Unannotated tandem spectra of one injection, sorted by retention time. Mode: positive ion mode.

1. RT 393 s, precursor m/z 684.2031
400.9872 (29%) / 355.0675 (18%) / 341.0176 (73%) / 324.9901 (24%) / 281.0498 (26%) / 266.9992 (33%) / 221.0837 (42%) / 207.0313 (26%) / 147.0641 (61%) / 73.0467 (100%)

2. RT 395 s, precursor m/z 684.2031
684.2037 (50%) / 501.3848 (11%) / 430.0933 (11%) / 429.0887 (100%) / 355.0693 (62%) / 341.0180 (23%) / 281.0529 (18%) / 221.0831 (34%) / 207.0324 (13%) / 55.0523 (9%)

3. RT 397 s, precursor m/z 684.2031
400.9842 (13%) / 355.0689 (14%) / 341.0191 (100%) / 324.9867 (14%) / 281.0513 (13%) / 266.9998 (31%) / 221.0833 (43%) / 207.0328 (34%) / 147.0651 (26%) / 73.0467 (66%)

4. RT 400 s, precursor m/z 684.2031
684.2045 (40%) / 429.0896 (100%) / 356.0725 (5%) / 355.0697 (39%) / 341.0198 (19%) / 295.1065 (5%) / 281.0496 (16%) / 221.0835 (16%) / 207.0311 (10%) / 73.0473 (7%)

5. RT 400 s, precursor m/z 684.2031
400.9810 (13%) / 355.0696 (25%) / 341.0178 (100%) / 324.9864 (13%) / 281.0504 (23%) / 266.9980 (42%) / 221.0841 (44%) / 207.0341 (30%) / 147.0648 (75%) / 73.0462 (81%)

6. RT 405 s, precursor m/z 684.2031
400.9813 (12%) / 355.0712 (13%) / 341.0177 (100%) / 324.9862 (16%) / 281.0525 (16%) / 267.0008 (32%) / 223.0629 (14%) / 221.0826 (31%) / 147.0657 (43%) / 73.0465 (45%)

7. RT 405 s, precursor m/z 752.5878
752.5897 (100%) / 748.0684 (1%) / 747.7972 (1%) / 735.5323 (3%) / 713.2184 (2%) / 227.2594 (1%) / 227.2010 (26%) / 132.1482 (2%) / 102.0913 (4%) / 101.0689 (4%)

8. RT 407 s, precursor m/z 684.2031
684.2051 (100%) / 429.0892 (16%) / 355.0714 (6%) / 341.0189 (9%) / 295.1016 (3%) / 281.0518 (2%) / 221.0854 (2%) / 147.0650 (2%) / 102.0904 (3%) / 73.0464 (4%)

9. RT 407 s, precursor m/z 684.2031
684.2049 (42%) / 445.1186 (5%) / 429.0889 (100%) / 355.0725 (19%) / 341.0179 (22%) / 281.0513 (12%) / 266.9985 (5%) / 221.0828 (16%) / 209.0127 (4%) / 147.0640 (9%)

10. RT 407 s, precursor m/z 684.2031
400.9795 (16%) / 355.0709 (19%) / 341.0173 (57%) / 326.9675 (8%) / 281.0510 (15%) / 266.9993 (48%) / 221.0843 (53%) / 207.0319 (26%) / 147.0637 (13%) / 73.0466 (100%)

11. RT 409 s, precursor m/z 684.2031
355.0726 (15%) / 341.0190 (100%) / 281.0507 (31%) / 266.9999 (12%) / 221.0844 (29%) / 207.0315 (42%) / 147.0646 (50%) / 74.0463 (12%) / 73.0460 (59%) / 60.0428 (8%)

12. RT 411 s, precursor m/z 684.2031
684.2027 (48%) / 507.4016 (4%) / 499.4187 (7%) / 430.0890 (15%) / 429.0889 (100%) / 355.0719 (30%) / 341.0208 (26%) / 281.0505 (14%) / 221.0828 (4%) / 73.0467 (27%)

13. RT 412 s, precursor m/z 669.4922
669.4919 (100%) / 666.8727 (3%) / 552.0691 (1%) / 516.8470 (3%) / 492.1228 (1%) / 469.3507 (2%) / 469.3086 (18%) / 459.3936 (4%) / 145.1022 (5%) / 100.1277 (1%)

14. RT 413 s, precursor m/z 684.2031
684.2072 (92%) / 563.0678 (10%) / 429.0880 (100%) / 355.0722 (54%) / 341.0180 (18%) / 295.1031 (26%) / 281.0524 (18%) / 221.0835 (42%) / 101.0677 (8%) / 73.0471 (16%)

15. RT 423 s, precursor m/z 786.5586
662.2128 (6%) / 413.3766 (36%) / 360.3249 (14%) / 326.3165 (4%) / 326.2355 (95%) / 319.0062 (22%) / 103.0943 (40%) / 102.0901 (49%) / 60.0844 (3%) / 60.0436 (100%)

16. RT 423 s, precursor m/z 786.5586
786.5490 (4%) / 661.4326 (6%) / 656.5182 (16%) / 508.2293 (7%) / 88.0309 (17%) / 61.0458 (35%) / 60.0445 (100%)

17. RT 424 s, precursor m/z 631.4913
631.4982 (100%) / 613.4886 (12%) / 436.9378 (10%) / 375.8317 (50%) / 319.2211 (59%) / 257.7177 (5%) / 60.0416 (39%)

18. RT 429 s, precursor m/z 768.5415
768.5444 (100%) / 726.8627 (3%) / 682.6779 (10%) / 597.8052 (2%) / 188.2304 (17%) / 186.2178 (20%) / 88.1250 (3%) / 88.1068 (2%) / 88.0743 (81%)

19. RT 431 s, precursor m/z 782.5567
782.5536 (57%) / 734.6188 (2%) / 646.1443 (6%) / 324.0813 (5%) / 102.1315 (4%) / 102.0904 (100%) / 101.0656 (11%) / 60.0433 (73%)

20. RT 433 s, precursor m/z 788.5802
232.7671 (6%) / 114.1303 (2%) / 114.0991 (26%) / 102.0909 (19%) / 60.0580 (15%) / 60.0435 (100%)

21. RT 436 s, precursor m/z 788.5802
788.5757 (19%) / 771.5664 (5%) / 680.3793 (3%) / 575.4996 (10%) / 102.1421 (3%) / 102.0904 (100%) / 101.0705 (2%) / 60.0425 (36%)

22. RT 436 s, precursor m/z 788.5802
745.3576 (6%) / 592.6639 (3%) / 591.7807 (3%) / 102.0907 (100%) / 101.0683 (9%) / 60.0447 (90%) / 59.0592 (25%)

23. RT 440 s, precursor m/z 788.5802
576.2896 (3%) / 575.4959 (2%) / 102.1406 (3%) / 102.0912 (100%) / 87.0425 (19%) / 60.0797 (4%) / 60.0438 (99%)

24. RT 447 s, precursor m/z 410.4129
187.2248 (36%) / 186.2206 (100%) / 117.0664 (13%) / 57.0687 (10%) / 53.9650 (3%)

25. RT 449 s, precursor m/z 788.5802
788.5776 (36%) / 740.5888 (3%) / 632.5613 (3%) / 103.0953 (6%) / 102.0904 (100%) / 60.0443 (34%)

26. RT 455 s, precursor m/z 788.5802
788.5762 (30%) / 672.0737 (2%) / 575.5006 (3%) / 364.0166 (3%) / 168.0998 (2%) / 102.9829 (3%) / 102.1418 (2%) / 102.0909 (100%) / 60.0433 (21%)

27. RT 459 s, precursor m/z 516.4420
516.4451 (100%) / 513.4156 (1%) / 500.3511 (4%) / 486.9648 (1%) / 486.9119 (8%) / 70.9736 (4%)

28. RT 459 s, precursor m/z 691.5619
599.4515 (7%) / 590.5029 (3%) / 562.4129 (3%) / 426.9289 (4%) / 102.0901 (3%) / 101.0707 (100%) / 60.0432 (12%) / 59.0591 (31%)

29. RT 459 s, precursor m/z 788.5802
788.5717 (20%) / 753.5827 (3%) / 517.5588 (3%) / 371.2896 (3%) / 102.0911 (100%) / 78.0595 (6%) / 60.0843 (3%) / 60.0437 (98%)

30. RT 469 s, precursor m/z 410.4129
187.7737 (4%) / 187.2260 (100%) / 186.8420 (3%) / 186.2219 (55%) / 131.1621 (32%) / 60.9607 (3%)

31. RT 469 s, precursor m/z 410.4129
362.2729 (8%) / 194.8686 (6%) / 187.2252 (41%) / 186.2214 (100%) / 75.0992 (21%)

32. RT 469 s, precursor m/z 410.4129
392.0678 (18%) / 222.8547 (30%) / 187.2243 (75%) / 186.2233 (100%) / 186.1624 (23%) / 58.0826 (7%) / 58.0715 (56%) / 44.0494 (83%) / 41.0701 (3%) / 41.0374 (93%)

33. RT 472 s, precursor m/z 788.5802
417.9508 (4%) / 355.0659 (11%) / 341.0166 (4%) / 235.1254 (4%) / 102.1261 (5%) / 102.0908 (47%) / 101.0688 (14%) / 60.0756 (3%) / 60.0437 (100%)

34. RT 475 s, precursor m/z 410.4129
187.2237 (48%) / 186.8993 (7%) / 186.2217 (100%)

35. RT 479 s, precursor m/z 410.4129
393.3200 (6%) / 187.8472 (4%) / 187.2231 (49%) / 186.2224 (100%) / 154.0452 (2%) / 60.0440 (9%)

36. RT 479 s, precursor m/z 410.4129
265.2734 (5%) / 187.2242 (57%) / 186.9306 (4%) / 186.2207 (100%) / 107.0540 (3%)

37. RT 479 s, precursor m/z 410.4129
304.7384 (9%) / 187.2254 (58%) / 186.2218 (41%) / 130.1583 (100%) / 57.0687 (12%)

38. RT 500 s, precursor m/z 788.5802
788.5787 (33%) / 102.1296 (3%) / 102.0910 (100%) / 101.0692 (7%) / 60.0438 (32%)

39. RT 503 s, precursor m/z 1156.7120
1156.7145 (100%) / 1150.3922 (1%) / 1150.2164 (4%) / 461.9945 (5%) / 385.1775 (1%) / 102.0913 (39%) / 101.0678 (4%) / 60.0779 (2%) / 60.0453 (38%)

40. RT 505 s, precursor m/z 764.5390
764.5388 (24%) / 186.2210 (4%) / 102.1393 (4%) / 102.0908 (100%) / 101.0712 (4%) / 60.0435 (32%) / 43.0187 (5%)

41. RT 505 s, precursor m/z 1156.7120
1156.7136 (100%) / 1149.2725 (3%) / 1091.5459 (1%) / 685.3961 (3%) / 507.2562 (3%) / 505.7365 (2%) / 325.2326 (5%) / 102.0898 (18%) / 101.0688 (10%) / 60.0437 (34%)

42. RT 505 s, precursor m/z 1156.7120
1005.8650 (4%) / 352.0653 (4%) / 327.0576 (4%) / 325.2398 (6%) / 309.3149 (4%) / 102.0911 (48%) / 101.0693 (11%) / 88.0774 (4%) / 60.0832 (2%) / 60.0439 (100%)

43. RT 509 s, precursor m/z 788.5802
788.5757 (21%) / 103.0949 (4%) / 102.0911 (100%) / 60.0434 (30%)

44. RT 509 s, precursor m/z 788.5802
102.0909 (21%) / 101.0733 (12%) / 60.0815 (4%) / 60.0442 (100%) / 59.0595 (5%) / 43.0161 (2%)

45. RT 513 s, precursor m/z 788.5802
700.4857 (8%) / 147.1176 (5%) / 102.1294 (3%) / 102.0909 (100%) / 102.0665 (2%) / 101.0690 (6%) / 88.0731 (4%) / 60.0832 (4%) / 60.0443 (98%) / 43.0167 (10%)

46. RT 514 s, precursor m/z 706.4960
607.3942 (14%) / 552.3339 (10%) / 551.3287 (41%) / 495.2686 (100%) / 439.2051 (23%) / 383.1433 (5%) / 184.0718 (6%) / 88.0739 (8%) / 60.0441 (11%) / 57.0687 (6%)

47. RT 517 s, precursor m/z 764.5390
764.5390 (34%) / 102.0913 (100%) / 101.0711 (3%) / 60.0443 (29%)

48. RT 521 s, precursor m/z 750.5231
750.5285 (69%) / 102.0898 (3%) / 88.1117 (9%) / 88.0748 (100%)

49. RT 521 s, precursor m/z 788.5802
788.5774 (27%) / 742.5721 (2%) / 589.5126 (4%) / 575.5022 (3%) / 103.0950 (2%) / 102.1416 (3%) / 102.0908 (100%) / 88.0731 (3%) / 60.0683 (6%) / 60.0440 (54%)

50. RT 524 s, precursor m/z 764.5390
764.5396 (38%) / 186.2236 (3%) / 102.1280 (5%) / 102.0910 (100%) / 60.0436 (31%)

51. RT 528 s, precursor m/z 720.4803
720.4763 (13%) / 591.5302 (22%) / 102.0909 (77%) / 60.0770 (7%) / 60.0440 (100%)

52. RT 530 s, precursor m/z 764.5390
764.5374 (38%) / 663.4590 (4%) / 134.9805 (3%) / 103.0919 (3%) / 102.0910 (100%) / 101.0703 (13%) / 60.0432 (34%)

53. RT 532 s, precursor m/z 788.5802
102.0908 (25%) / 101.0695 (10%) / 60.0823 (3%) / 60.0439 (100%)

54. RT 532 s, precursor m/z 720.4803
594.4667 (4%) / 507.4062 (3%) / 492.3758 (12%) / 491.3663 (6%) / 412.3672 (7%) / 104.0973 (13%) / 102.0910 (74%) / 88.0762 (4%) / 60.0840 (3%) / 60.0438 (100%)

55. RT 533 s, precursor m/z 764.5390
764.5399 (7%) / 551.4999 (10%) / 345.8569 (4%) / 186.2211 (4%) / 102.1420 (3%) / 102.0907 (100%) / 60.0738 (4%) / 60.0440 (80%)

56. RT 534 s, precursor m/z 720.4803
720.4808 (6%) / 702.5563 (8%) / 556.8268 (3%) / 556.7963 (6%) / 103.1220 (4%) / 102.0908 (100%) / 101.8486 (3%) / 101.0694 (30%) / 60.0738 (5%) / 60.0443 (81%)

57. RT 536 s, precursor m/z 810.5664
720.1632 (4%) / 720.1076 (17%) / 691.4752 (14%) / 632.3171 (17%) / 429.3646 (8%) / 203.2177 (51%) / 101.1226 (3%) / 101.0706 (100%)

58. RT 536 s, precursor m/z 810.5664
761.2687 (95%) / 727.9438 (5%) / 609.8132 (6%) / 357.2816 (5%) / 271.9781 (18%) / 102.1303 (7%) / 102.1102 (19%) / 102.0901 (100%)

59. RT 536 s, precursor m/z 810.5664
570.3904 (6%) / 415.3215 (4%) / 415.2548 (100%) / 208.6870 (21%) / 60.4094 (42%)

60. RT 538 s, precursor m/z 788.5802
788.5794 (15%) / 423.3255 (3%) / 102.0912 (100%) / 102.0519 (2%) / 60.0440 (48%)

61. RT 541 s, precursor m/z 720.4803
365.7599 (3%) / 351.6675 (4%) / 184.0706 (6%) / 102.0910 (21%) / 101.0686 (12%) / 60.0817 (3%) / 60.0439 (100%) / 43.0183 (4%)

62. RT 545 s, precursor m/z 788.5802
788.5766 (23%) / 575.5032 (3%) / 102.1406 (3%) / 102.0912 (100%) / 60.0441 (30%)

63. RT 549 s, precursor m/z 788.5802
788.5822 (23%) / 186.2186 (3%) / 102.1297 (3%) / 102.0910 (100%) / 88.0742 (3%) / 60.0811 (2%) / 60.0439 (46%)

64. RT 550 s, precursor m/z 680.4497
680.4468 (16%) / 102.0912 (100%) / 101.9270 (3%) / 101.0698 (2%) / 60.0444 (17%)

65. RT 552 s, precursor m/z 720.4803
644.4657 (4%) / 507.3973 (5%) / 102.1370 (7%) / 102.0909 (41%) / 62.0481 (11%) / 60.0828 (4%) / 60.0437 (100%)

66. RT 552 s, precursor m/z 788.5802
788.5809 (23%) / 103.0934 (4%) / 102.1410 (3%) / 102.0908 (100%) / 101.0699 (2%) / 60.0830 (2%) / 60.0439 (63%)

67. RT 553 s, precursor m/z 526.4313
526.4364 (100%) / 509.4062 (7%) / 490.4937 (5%) / 328.2016 (8%) / 327.2004 (38%) / 283.1717 (11%) / 255.1828 (3%) / 177.1137 (5%) / 133.0856 (13%) / 60.0453 (12%)

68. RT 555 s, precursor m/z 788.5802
788.5775 (19%) / 103.0956 (4%) / 102.1413 (3%) / 102.0912 (100%) / 101.0703 (3%) / 60.0444 (35%)

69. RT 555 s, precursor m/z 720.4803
720.4819 (13%) / 102.1402 (3%) / 102.0912 (100%) / 60.0443 (40%)

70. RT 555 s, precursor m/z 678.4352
549.8044 (6%) / 549.4810 (7%) / 500.9633 (10%) / 413.0211 (14%) / 328.3423 (18%) / 102.1406 (8%) / 102.1203 (18%) / 102.0928 (100%)

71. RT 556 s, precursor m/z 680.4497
680.4471 (12%) / 551.5035 (7%) / 352.7956 (2%) / 102.1420 (4%) / 102.0907 (100%) / 102.0424 (3%) / 101.0676 (2%) / 60.0431 (25%) / 43.0165 (4%)

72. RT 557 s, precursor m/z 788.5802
788.5809 (16%) / 103.0937 (7%) / 102.1286 (4%) / 102.0912 (100%) / 101.0711 (4%) / 60.0437 (41%)

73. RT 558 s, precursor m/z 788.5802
788.5814 (25%) / 446.3713 (3%) / 102.0910 (100%) / 101.0710 (4%) / 88.0737 (3%) / 60.0750 (3%) / 60.0439 (67%) / 42.9657 (4%)

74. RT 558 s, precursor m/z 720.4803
720.4818 (33%) / 715.2200 (4%) / 677.5886 (13%) / 662.5869 (4%) / 618.5931 (6%) / 507.4069 (13%) / 130.0716 (6%) / 102.1289 (4%) / 102.0908 (97%) / 60.0445 (100%)

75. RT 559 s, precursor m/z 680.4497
617.3801 (9%) / 566.6920 (2%) / 551.5054 (14%) / 530.3087 (3%) / 398.1213 (3%) / 164.8172 (2%) / 135.1169 (11%) / 102.1156 (7%) / 102.0908 (98%) / 60.0433 (100%)

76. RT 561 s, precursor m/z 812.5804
812.5789 (27%) / 230.9938 (4%) / 154.9377 (3%) / 104.0988 (13%) / 102.1413 (3%) / 102.0908 (100%) / 61.0471 (5%) / 60.0434 (5%)

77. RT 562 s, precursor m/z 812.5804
172.2077 (4%) / 102.9783 (3%) / 102.1412 (2%) / 102.1198 (5%) / 102.0906 (100%) / 101.0722 (2%) / 60.0831 (2%) / 60.0440 (94%) / 59.0585 (14%) / 54.0024 (5%)

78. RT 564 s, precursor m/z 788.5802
788.5789 (21%) / 102.1296 (4%) / 102.0912 (100%) / 88.0747 (4%) / 60.0442 (41%)

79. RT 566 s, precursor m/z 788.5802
788.5811 (24%) / 742.5002 (3%) / 102.1416 (3%) / 102.0910 (100%) / 60.0438 (59%)

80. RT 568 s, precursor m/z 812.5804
806.7490 (3%) / 768.4446 (7%) / 766.5207 (3%) / 600.0066 (7%) / 439.0639 (2%) / 102.0910 (92%) / 102.0680 (11%) / 60.0665 (5%) / 60.0438 (100%)

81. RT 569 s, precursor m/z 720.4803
720.4808 (13%) / 587.7692 (2%) / 507.4091 (7%) / 103.0941 (3%) / 102.0912 (100%) / 88.0734 (2%) / 60.0432 (24%)

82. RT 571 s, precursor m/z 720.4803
720.4844 (25%) / 686.4426 (2%) / 620.1068 (3%) / 507.4011 (2%) / 290.8546 (5%) / 102.1274 (3%) / 102.0909 (90%) / 101.0692 (3%) / 60.0802 (5%) / 60.0439 (100%)

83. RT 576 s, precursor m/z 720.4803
591.4788 (3%) / 491.3695 (9%) / 312.9299 (3%) / 255.2316 (6%) / 102.1409 (7%) / 102.0908 (91%) / 101.0696 (13%) / 60.0747 (2%) / 60.0437 (100%)

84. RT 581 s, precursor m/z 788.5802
788.5799 (14%) / 103.0943 (3%) / 102.1409 (3%) / 102.0909 (100%) / 101.0702 (2%) / 60.0439 (32%)

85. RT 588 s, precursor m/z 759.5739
759.5717 (100%) / 713.1894 (3%) / 626.4435 (4%) / 431.0789 (3%) / 281.0496 (5%) / 185.0773 (18%) / 184.0730 (67%) / 133.0819 (3%) / 124.9995 (2%) / 86.0964 (4%)

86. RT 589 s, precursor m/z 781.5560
781.5529 (100%) / 723.4193 (8%) / 722.4831 (23%) / 598.4886 (10%) / 475.1766 (5%) / 185.0756 (12%) / 184.0708 (5%) / 166.1656 (9%) / 104.1057 (5%) / 86.0973 (8%)

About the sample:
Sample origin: Thapsia garganica
Preparation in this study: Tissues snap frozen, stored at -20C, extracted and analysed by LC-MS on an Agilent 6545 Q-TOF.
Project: Thapsia Chemical Defense
Accession: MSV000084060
